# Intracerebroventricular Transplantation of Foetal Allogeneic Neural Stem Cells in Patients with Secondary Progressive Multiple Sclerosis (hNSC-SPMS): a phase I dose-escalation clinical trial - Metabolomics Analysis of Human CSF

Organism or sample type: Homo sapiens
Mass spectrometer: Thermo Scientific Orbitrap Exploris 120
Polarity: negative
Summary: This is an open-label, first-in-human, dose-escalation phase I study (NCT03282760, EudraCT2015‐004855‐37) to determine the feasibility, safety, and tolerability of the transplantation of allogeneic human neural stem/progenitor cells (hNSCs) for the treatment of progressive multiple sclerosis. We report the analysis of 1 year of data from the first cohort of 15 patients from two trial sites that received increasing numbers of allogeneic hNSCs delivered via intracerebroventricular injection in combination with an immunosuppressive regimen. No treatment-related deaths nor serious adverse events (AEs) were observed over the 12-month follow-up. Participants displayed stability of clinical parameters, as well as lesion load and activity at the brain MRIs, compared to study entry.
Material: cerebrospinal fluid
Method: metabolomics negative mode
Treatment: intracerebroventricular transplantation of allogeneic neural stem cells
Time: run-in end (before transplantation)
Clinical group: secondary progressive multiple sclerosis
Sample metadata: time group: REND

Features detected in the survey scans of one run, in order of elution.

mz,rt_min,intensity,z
147.947,2.71,7.7e4,-
80.917,2.72,5.3e5,-
93.020,2.72,1.3e5,-
84.951,2.72,7.5e4,-
649.053,2.72,1.1e5,-
134.895,2.73,1.2e6,-
645.130,2.73,4.4e5,1
609.154,2.73,2.3e5,1
433.317,2.73,1.0e5,-
579.125,2.73,8.8e4,-
433.030,2.73,8.7e4,-
653.459,2.73,8.0e4,-
673.150,2.73,7.9e4,-
266.151,2.73,6.8e4,-
896.183,2.73,1.3e6,1
303.233,2.73,8.3e5,1
65.015,2.73,7.1e5,-
351.231,2.73,6.3e5,-
439.283,2.73,4.9e5,1
748.134,2.73,4.3e5,-
836.187,2.73,4.1e5,-
952.126,2.73,3.4e5,1
361.259,2.73,2.5e5,-
353.228,2.73,2.4e5,-
449.312,2.73,1.6e5,-
349.055,2.73,1.2e5,-
171.103,2.73,1.2e5,-
647.110,2.73,1.1e5,-
393.296,2.73,1.0e5,-
377.299,2.73,9.8e4,-
669.298,2.73,8.5e4,-
649.125,2.73,7.5e4,-
539.326,2.73,7.4e4,-
74.990,2.73,7.3e4,-
471.264,2.73,7.1e4,-
618.485,2.73,6.8e4,-
463.328,2.73,9.1e5,1
309.205,2.73,6.6e5,1
635.475,2.73,4.5e5,1
701.594,2.73,4.4e5,1
323.190,2.73,4.0e5,-
631.515,2.73,3.0e5,-
785.054,2.73,2.9e5,1
285.160,2.73,1.4e5,-
403.306,2.73,7.2e4,-
190.885,2.73,6.9e4,-
291.200,2.73,6.7e4,-
951.125,2.74,2.6e5,-
255.088,2.74,7.3e4,-
898.183,2.74,8.4e5,1
149.010,2.74,7.6e5,-
412.343,2.74,4.6e5,1
689.325,2.74,2.1e5,-
388.299,2.74,2.0e5,-
648.128,2.74,1.6e5,-
685.115,2.74,1.5e5,-
749.134,2.74,1.5e5,-
817.157,2.74,9.7e4,1
749.076,2.74,8.0e4,-
551.362,2.74,8.0e4,-
300.026,2.75,8.7e5,1
874.161,2.75,6.3e5,1
301.023,2.75,5.3e5,-
954.124,2.75,1.7e5,-
798.127,2.75,1.3e5,-
505.051,2.75,1.0e5,-
89.042,2.75,9.1e4,-
282.995,2.75,9.1e4,-
168.989,2.75,8.9e4,-
580.125,2.75,7.7e4,-
725.087,2.75,2.5e5,1
797.126,2.75,1.5e5,-
799.124,2.75,1.1e5,-
601.058,2.75,1.0e5,-
256.846,2.75,7.6e4,-
720.149,2.75,7.3e4,-
599.060,2.76,2.5e5,-
243.053,2.76,1.2e5,-
662.075,2.76,1.1e5,-
146.035,2.76,8.3e4,-
567.088,2.76,1.3e6,1
166.040,2.76,1.1e6,-
561.053,2.76,6.4e5,1
660.077,2.76,3.2e5,-
315.058,2.76,2.1e5,-
881.083,2.76,2.0e5,1
169.834,2.76,1.7e5,-
167.020,2.76,1.6e5,-
241.039,2.76,1.5e5,-
613.076,2.76,1.4e5,-
603.087,2.76,1.4e5,-
150.009,2.76,1.3e5,-
955.122,2.76,1.3e5,-
729.087,2.76,8.4e4,-
149.010,2.77,1.0e6,-
167.038,2.77,7.8e5,-
298.046,2.77,4.6e5,-
879.215,2.77,3.5e5,-
878.216,2.77,3.0e5,-
891.231,2.77,2.2e5,1
317.072,2.77,1.2e5,-
583.029,2.77,9.3e4,-
321.063,2.77,9.3e4,-
919.058,2.77,8.8e4,-
129.019,2.77,6.9e4,-
523.062,2.77,8.3e5,-
302.985,2.77,5.5e5,-
595.102,2.77,5.1e5,-
451.057,2.77,3.8e5,-
435.045,2.77,3.1e5,-
819.137,2.77,1.4e5,-
577.084,2.78,1.1e6,-
655.050,2.78,3.5e5,1
709.055,2.78,2.2e5,-
473.306,2.78,1.2e6,-
466.110,2.78,9.6e5,-
136.863,2.78,4.7e5,-
449.098,2.78,3.5e5,-
451.041,2.78,1.8e5,-
126.965,2.79,8.2e5,-
603.140,2.79,4.4e5,-
470.261,2.79,4.2e5,-
391.151,2.79,3.8e5,-
119.947,2.79,3.7e5,-
579.052,2.79,3.1e5,-
906.229,2.79,2.8e5,-
377.004,2.79,2.8e5,-
683.172,2.79,9.9e5,1
134.895,2.79,9.6e5,-
528.105,2.79,9.2e5,1
907.226,2.79,2.9e5,-
837.185,2.79,2.8e5,-
715.341,2.80,1.4e6,1
449.043,2.80,1.2e6,1
575.109,2.80,1.1e6,1
550.127,2.80,8.0e5,1
551.148,2.80,7.0e5,1
583.513,2.80,5.2e5,-
582.118,2.80,4.7e5,-
476.278,2.80,4.4e5,-
565.164,2.80,4.4e5,-
125.899,2.80,3.4e5,-
559.015,2.80,2.4e5,-
661.490,2.80,7.4e5,-
136.892,2.80,3.7e5,-
216.854,2.80,2.6e5,-
445.084,2.81,1.2e6,-
727.610,2.81,5.4e5,1
335.221,2.81,5.1e5,-
136.863,2.81,4.4e5,-
443.242,2.81,1.4e6,-
748.136,2.81,1.2e5,-
877.216,2.82,6.3e5,1
599.060,2.82,3.4e5,-
227.202,2.82,2.2e5,-
534.355,2.82,1.9e5,-
751.076,2.82,1.3e5,-
115.040,2.82,1.1e5,-
255.233,2.82,1.0e6,1
239.077,2.82,6.3e5,-
473.385,2.82,5.3e5,-
731.067,2.82,5.3e5,-
593.373,2.82,4.7e5,-
701.521,2.82,4.1e5,-
613.541,2.82,3.8e5,-
283.264,2.82,3.8e5,-
445.332,2.82,3.4e5,-
701.594,2.82,3.1e5,-
449.258,2.82,2.6e5,-
677.550,2.82,2.5e5,-
441.263,2.82,2.3e5,-
617.482,2.82,2.2e5,-
301.024,2.82,2.0e5,-
284.268,2.82,1.8e5,-
103.040,2.82,1.6e5,-
429.195,2.82,7.7e5,-
312.099,2.82,3.7e5,-
585.511,2.82,2.1e5,-
198.932,2.82,1.7e5,-
611.329,2.82,1.7e5,-
750.077,2.82,1.5e5,-
333.138,2.82,1.2e5,-
733.064,2.83,2.5e5,1
589.336,2.83,2.3e5,-
923.399,2.83,2.1e5,-
609.510,2.83,1.4e6,1
659.027,2.83,1.1e6,1
785.053,2.83,5.6e5,-
787.051,2.83,5.0e5,1
166.994,2.83,2.8e5,-
809.044,2.83,1.3e5,1
127.897,2.83,1.2e5,-
66.010,2.83,1.0e5,-
511.358,2.84,6.6e5,-
786.054,2.84,4.6e5,-
595.102,2.84,3.2e5,-
221.121,2.84,2.7e5,-
636.128,2.84,2.1e5,-
892.232,2.84,1.9e5,-
571.495,2.84,1.8e5,-
754.628,2.84,1.8e5,-
898.205,2.84,1.7e5,-
639.128,2.84,1.4e6,1
609.528,2.84,5.1e5,1
857.093,2.84,4.1e5,1
361.236,2.84,3.7e5,-
687.506,2.84,3.5e5,-
92.021,2.84,3.0e5,-
125.900,2.84,2.2e5,-
169.834,2.84,1.5e5,-
134.895,2.85,9.3e5,-
136.892,2.85,3.0e5,-
88.004,2.85,2.6e5,-
365.218,2.85,1.9e5,-
82.954,2.85,1.9e5,-
822.117,2.85,1.7e5,-
797.126,2.85,1.5e5,-
340.203,2.85,1.3e5,-
150.009,2.85,3.9e5,-
537.078,2.85,2.4e5,-
317.072,2.86,1.3e6,-
225.062,2.86,1.0e6,-
275.054,2.86,8.8e5,-
433.067,2.86,7.0e5,-
323.220,2.86,5.6e5,-
299.099,2.86,5.6e5,-
155.002,2.86,4.8e5,-
93.001,2.86,4.8e5,-
74.990,2.86,4.0e5,-
225.008,2.86,3.8e5,-
321.063,2.86,3.7e5,-
159.939,2.86,3.3e5,-
173.025,2.86,3.0e5,-
301.023,2.86,2.9e5,-
301.041,2.86,1.8e5,-
241.039,2.86,1.4e6,-
74.991,2.86,1.2e6,-
123.902,2.86,7.2e5,-
227.022,2.86,6.1e5,-
136.863,2.86,5.1e5,-
118.933,2.86,5.1e5,-
285.065,2.86,4.2e5,-
567.088,2.86,4.1e5,-
431.033,2.86,3.7e5,-
359.084,2.86,2.8e5,-
359.048,2.86,2.7e5,-
116.972,2.86,2.5e5,-
571.512,2.87,5.3e5,-
886.553,2.87,3.8e5,-
277.051,2.87,3.6e5,-
453.271,2.87,3.4e5,-
119.947,2.87,3.2e5,-
932.131,2.87,2.8e5,-
723.107,2.87,2.5e5,-
134.866,2.87,5.6e5,-
300.026,2.87,5.3e5,-
99.926,2.87,2.7e5,-
585.136,2.87,2.1e5,-
703.341,2.87,1.1e6,1
504.122,2.87,1.1e6,1
671.154,2.87,8.5e5,-
611.133,2.87,6.7e5,-
551.148,2.87,6.5e5,-
126.905,2.88,6.3e5,-
885.550,2.88,4.5e5,-
929.132,2.88,2.4e5,-
445.239,2.88,5.7e5,-
512.361,2.88,3.6e5,-
678.553,2.88,2.0e5,-
277.184,2.88,1.5e5,-
172.958,2.89,2.6e5,-
733.065,2.89,2.4e5,-
87.009,2.89,1.8e5,-
594.376,2.89,1.5e5,-
803.106,2.89,3.7e5,1
519.391,2.89,3.0e5,-
732.067,2.89,2.5e5,-
180.034,2.89,2.1e5,-
551.363,2.89,1.6e5,-
476.278,2.89,1.4e5,-
473.385,2.90,1.1e6,1
894.157,2.90,9.5e5,1
283.264,2.90,8.4e5,-
449.258,2.90,6.5e5,-
253.217,2.90,5.7e5,-
803.662,2.90,4.9e5,1
701.594,2.90,4.8e5,1
583.495,2.90,4.5e5,1
613.541,2.90,4.0e5,1
617.482,2.90,3.5e5,-
534.354,2.90,3.0e5,-
312.172,2.90,2.8e5,-
103.040,2.90,2.5e5,-
227.202,2.90,2.2e5,-
641.573,2.90,2.2e5,-
557.479,2.90,2.1e5,-
898.153,2.90,1.2e5,-
701.522,2.90,8.2e5,1
627.520,2.90,7.3e5,1
407.266,2.90,6.1e5,1
845.618,2.90,2.4e5,1
701.503,2.90,2.3e5,1
293.179,2.90,1.6e5,-
612.386,2.90,1.5e5,-
299.259,2.90,1.1e5,-
719.512,2.90,6.6e4,-
115.040,2.91,1.2e5,-
128.035,2.91,1.4e5,-
134.047,2.91,8.4e4,-
533.352,2.91,9.3e5,-
609.510,2.91,6.1e5,1
369.250,2.91,5.0e5,-
585.510,2.91,4.9e5,1
896.155,2.91,4.7e5,1
611.384,2.91,3.8e5,-
465.307,2.91,3.6e5,-
163.040,2.91,2.3e5,-
537.078,2.91,2.3e5,-
149.061,2.91,2.2e5,-
449.294,2.91,1.9e5,-
450.261,2.91,1.8e5,-
618.484,2.91,1.8e5,-
611.329,2.91,1.7e5,-
374.045,2.91,1.7e5,-
535.403,2.91,1.6e5,-
479.338,2.91,1.5e5,-
156.912,2.91,1.4e5,-
159.066,2.91,1.0e5,-
432.033,2.91,1.0e5,-
316.079,2.91,1.0e5,-
179.035,2.91,8.2e4,-
670.120,2.91,7.6e4,-
893.156,2.92,1.1e6,-
613.076,2.92,3.6e5,1
315.058,2.92,1.9e5,-
309.174,2.92,1.2e5,-
340.203,2.92,1.2e5,-
167.020,2.92,1.1e5,-
112.999,2.92,1.0e5,-
121.030,2.92,9.8e4,-
599.131,2.92,7.3e4,-
748.147,2.92,1.0e6,1
239.077,2.92,8.8e5,-
371.066,2.92,8.5e5,1
89.024,2.92,4.4e5,-
323.220,2.92,3.9e5,-
867.187,2.92,3.7e5,-
305.249,2.92,3.0e5,-
751.145,2.92,2.6e5,-
536.381,2.92,2.3e5,-
715.610,2.92,2.0e5,-
954.123,2.92,1.8e5,-
467.214,2.92,1.4e5,-
569.329,2.92,1.3e5,-
957.152,2.92,1.1e5,1
871.185,2.92,8.3e4,-
132.868,2.93,1.3e6,-
443.242,2.93,1.1e6,1
498.093,2.93,8.4e5,-
524.112,2.93,5.6e5,-
587.339,2.93,5.3e5,1
677.550,2.93,3.0e5,-
929.133,2.93,2.7e5,-
129.056,2.93,1.8e5,-
441.263,2.93,1.7e5,-
572.516,2.93,1.7e5,-
419.152,2.93,1.6e5,-
446.242,2.93,1.5e5,-
327.254,2.93,1.3e5,-
679.547,2.93,1.0e5,-
317.072,2.93,9.5e4,-
372.120,2.93,9.3e4,-
375.025,2.93,8.6e4,-
421.148,2.93,8.5e4,-
467.232,2.93,8.4e4,-
448.064,2.93,8.4e4,-
557.059,2.93,8.2e4,-
227.015,2.93,7.6e4,-
117.056,2.93,7.0e4,-
147.947,2.93,6.5e4,-
931.131,2.93,2.6e5,1
392.309,2.93,2.3e5,-
101.024,2.93,1.5e5,-
115.004,2.93,1.5e5,-
93.021,2.93,1.3e5,-
797.126,2.93,1.3e5,-
150.009,2.93,1.3e5,-
465.110,2.93,1.2e5,-
881.083,2.93,1.1e5,1
956.122,2.93,1.0e5,-
526.109,2.93,9.7e4,-
92.025,2.93,8.7e4,-
669.299,2.93,8.2e4,-
114.949,2.93,8.0e4,-
629.099,2.93,6.5e4,-
423.074,2.94,2.5e5,1
838.161,2.94,2.2e5,1
127.001,2.94,1.9e5,-
477.075,2.94,8.2e4,-
499.090,2.94,1.4e6,1
